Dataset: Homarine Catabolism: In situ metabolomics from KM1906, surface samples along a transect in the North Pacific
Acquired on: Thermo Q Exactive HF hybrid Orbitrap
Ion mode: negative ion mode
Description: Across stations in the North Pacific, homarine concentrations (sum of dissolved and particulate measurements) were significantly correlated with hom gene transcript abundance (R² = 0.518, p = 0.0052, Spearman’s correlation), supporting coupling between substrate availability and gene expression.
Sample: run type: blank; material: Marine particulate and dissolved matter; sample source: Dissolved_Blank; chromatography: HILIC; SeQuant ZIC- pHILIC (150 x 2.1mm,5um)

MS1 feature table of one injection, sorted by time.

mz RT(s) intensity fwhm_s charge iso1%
212.876 384 1.5e5 19 - -
221.155 384 1.3e5 7 - -
148.051 384 1.2e5 7 - -
110.035 384 1.1e5 16 - -
249.970 384 7.1e4 43 - -
72.992 384 5.9e4 14 - -
87.008 384 4.6e4 6 - -
216.921 386 6.6e4 30 - -
99.044 386 5.3e4 17 - -
414.876 387 5.6e4 15 - -
212.016 388 1.4e5 9 - -
206.046 388 8.9e4 25 - -
135.035 388 7.5e4 25 - -
72.008 388 5.8e4 14 - -
227.047 389 9.6e4 26 - -
183.983 389 9.3e4 17 - -
157.011 389 8.8e4 34 - -
61.036 389 8.5e4 58 - -
332.884 389 8.2e4 48 - -
113.060 389 7.2e4 16 - -
188.093 390 5.9e4 27 - -
170.027 390 4.6e4 7 - -
71.013 391 9.2e4 156 - -
118.040 392 1.2e5 6 - -
131.035 392 9.8e4 7 - -
174.961 392 7.7e4 11 - -
146.024 392 7.4e4 10 - -
68.013 393 2.5e5 8 - -
136.051 393 1.8e5 13 - -
148.051 393 1.4e5 8 - -
99.019 393 9.9e4 39 - -
114.019 393 8.6e4 60 - -
234.921 393 7.4e4 7 - -
137.035 394 6.8e4 15 - -
63.961 394 6.5e4 23 - -
166.957 394 5.9e4 10 - -
156.954 395 9.0e4 25 - -
117.018 396 7.5e4 18 - -
96.008 396 6.6e4 16 - -
227.202 396 6.3e4 16 - -
123.794 396 4.5e4 11 - -
88.039 397 5.2e4 12 - -
206.163 398 6.9e4 19 - -
123.862 398 4.2e4 7 - -
212.017 399 1.5e5 60 - -
117.091 400 1.2e5 97 - -
238.128 400 6.4e4 17 - -
135.035 400 6.2e4 8 - -
191.009 401 1.6e5 17 - -
136.040 401 8.9e4 13 - -
123.840 401 5.8e4 19 - -
118.040 402 1.3e5 12 - -
375.964 402 9.9e4 23 - -
146.097 403 6.5e4 15 - -
261.977 404 1.9e5 22 - -
374.969 404 1.2e5 25 - -
131.035 404 1.0e5 9 - -
237.937 404 8.4e4 7 - -
93.008 404 6.5e4 6 - -
90.970 404 5.4e4 11 - -
451.945 405 2.8e5 24 - -
422.994 405 1.6e5 15 - -
101.023 405 1.3e5 31 - -
395.950 405 1.1e5 23 - -
284.980 405 9.2e4 29 - -
143.071 405 5.7e4 31 - -
134.035 406 1.8e5 8 - -
81.045 406 1.3e5 8 - -
65.997 406 1.2e5 8 - -
99.019 406 1.1e5 7 - -
157.051 406 9.2e4 8 - -
201.001 406 8.5e4 25 - -
529.923 406 5.5e4 13 - -
227.045 407 9.8e4 33 - -
100.039 407 8.1e4 21 - -
137.035 407 6.7e4 10 - -
123.861 407 4.3e4 9 - -
212.131 408 1.4e5 12 - -
117.055 408 1.0e5 13 - -
327.949 408 7.6e4 22 - -
202.006 409 1.2e5 22 - -
411.090 409 9.5e4 19 - -
157.011 409 8.9e4 71 - -
203.001 409 5.5e4 18 - -
72.992 409 5.1e4 21 - -
123.793 409 4.1e4 10 - -
109.941 410 8.7e4 21 - -
94.931 411 7.2e4 27 - -
283.985 411 6.1e4 7 - -
61.017 412 3.0e5 23 - -
61.036 412 6.6e4 10 - -
228.932 413 5.8e4 12 - -
88.039 413 4.6e4 12 - -
227.202 415 8.4e4 12 - -
452.946 415 6.7e4 15 - -
258.921 416 6.9e4 9 - -
206.163 416 6.3e4 8 - -
156.996 416 6.2e4 26 - -
63.961 417 4.9e4 10 - -
123.770 417 4.2e4 9 - -
